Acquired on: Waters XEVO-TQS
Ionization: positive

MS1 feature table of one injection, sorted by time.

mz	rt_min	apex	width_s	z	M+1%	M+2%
252.092	6.81	8.0e6	18	-	-	-
745.029	6.81	6.7e6	10	-	-	-
59.139	6.85	4.8e7	12	-	-	-
59.011	6.85	4.8e7	12	-	-	-
59.075	6.85	4.8e7	12	-	-	-
58.947	6.85	4.7e7	12	-	-	-
59.203	6.85	4.7e7	12	-	-	-
58.755	6.85	4.5e7	12	-	-	-
58.819	6.85	4.5e7	12	-	-	-
59.267	6.85	4.4e7	12	-	-	-
363.508	6.85	4.3e7	22	-	-	-
58.691	6.85	4.0e7	12	-	-	-
59.331	6.85	3.8e7	12	-	-	-
58.627	6.85	3.3e7	12	-	-	-
363.572	6.85	3.0e7	20	-	-	-
55.937	6.85	2.0e7	10	-	-	-
56.321	6.85	1.9e7	10	-	-	-
144.381	6.85	1.9e7	10	-	-	-
55.745	6.85	1.8e7	10	-	-	-
146.430	6.85	1.8e7	10	-	-	-
56.257	6.85	1.8e7	10	-	-	-
59.972	6.85	1.7e7	10	-	-	-
60.100	6.85	1.6e7	10	-	-	-
59.908	6.85	1.6e7	12	-	-	-
364.660	6.85	1.3e7	18	-	-	-
59.587	6.85	1.2e7	8	-	-	-
364.916	6.85	1.1e7	16	-	-	-
59.651	6.85	1.1e7	8	-	-	-
59.395	6.88	2.9e7	12	-	-	-
56.193	6.88	2.1e7	10	-	-	-
55.616	6.88	1.5e7	8	-	-	-
364.788	6.88	1.5e7	20	-	-	-
60.164	6.88	1.4e7	10	-	-	-
365.108	6.88	1.3e7	18	-	-	-
365.172	6.88	1.3e7	8	-	-	-
364.980	6.88	1.3e7	16	-	-	-
59.715	6.88	1.2e7	29	-	-	-
365.236	6.88	1.2e7	16	-	-	-
60.228	6.88	1.2e7	10	-	-	-
60.356	6.88	1.1e7	8	-	-	-
58.434	6.88	1.1e7	8	-	-	-
358.257	6.92	3.8e7	12	-	-	-
477.413	6.98	9.3e7	8	-	-	-
521.078	6.98	9.2e7	6	-	-	-
477.605	6.98	9.2e7	8	-	-	-
543.103	6.98	9.2e7	8	-	-	-
522.039	6.98	9.1e7	10	-	-	-
498.926	6.98	9.0e7	12	-	-	-
565.703	6.98	9.0e7	12	-	-	-
565.767	6.98	8.8e7	10	-	-	-
565.831	6.98	8.6e7	10	-	-	-
544.063	6.98	8.5e7	12	-	-	-
565.319	6.98	8.3e7	8	-	-	-
520.950	6.98	8.3e7	10	-	-	-
542.847	6.98	8.1e7	10	-	-	-
477.285	6.98	8.1e7	8	-	-	-
477.797	6.98	8.0e7	6	-	-	-
565.255	6.98	8.0e7	10	-	-	-
542.975	6.98	8.0e7	8	-	-	-
477.669	6.98	8.0e7	8	-	-	-
521.014	6.98	7.9e7	8	-	-	-
477.733	6.98	7.8e7	8	-	-	-
477.861	6.98	7.8e7	8	-	-	-
565.959	6.98	7.7e7	12	-	-	-
522.103	6.98	7.6e7	10	-	-	-
587.535	6.98	7.5e7	12	-	-	-
544.127	6.98	7.4e7	12	-	-	-
477.221	6.98	7.3e7	8	-	-	-
477.157	6.98	7.3e7	8	-	-	-
565.127	6.98	7.2e7	12	-	-	-
587.471	6.98	7.0e7	10	-	-	-
587.663	6.98	6.9e7	10	-	-	-
498.862	6.98	6.9e7	10	-	-	-
587.727	6.98	6.9e7	12	-	-	-
477.989	6.98	6.8e7	8	-	-	-
477.093	6.98	6.5e7	8	-	-	-
544.191	6.98	6.4e7	10	-	-	-
587.791	6.98	6.4e7	12	-	-	-
564.935	6.98	5.9e7	12	-	-	-
587.279	6.98	5.7e7	12	-	-	-
564.999	6.98	5.7e7	12	-	-	-
477.029	6.98	5.4e7	12	-	-	-
850.214	7.02	9.3e7	6	-	-	-
673.709	7.02	8.7e7	8	-	-	-
850.278	7.02	8.5e7	6	-	-	-
803.800	7.02	8.3e7	8	-	-	-
806.296	7.02	8.3e7	6	-	-	-
718.012	7.02	8.2e7	8	-	-	-
762.250	7.02	8.1e7	6	-	-	-
762.314	7.02	7.9e7	6	-	-	-
717.948	7.02	7.8e7	8	-	-	-
806.424	7.02	7.7e7	6	-	-	-
806.360	7.02	7.4e7	6	-	-	-
718.076	7.02	7.2e7	8	-	-	-
673.965	7.02	7.1e7	8	-	-	-
673.837	7.02	6.9e7	8	-	-	-
718.140	7.02	6.7e7	8	-	-	-
673.901	7.02	6.5e7	8	-	-	-
718.268	7.02	6.5e7	8	-	-	-
718.204	7.02	6.4e7	8	-	-	-
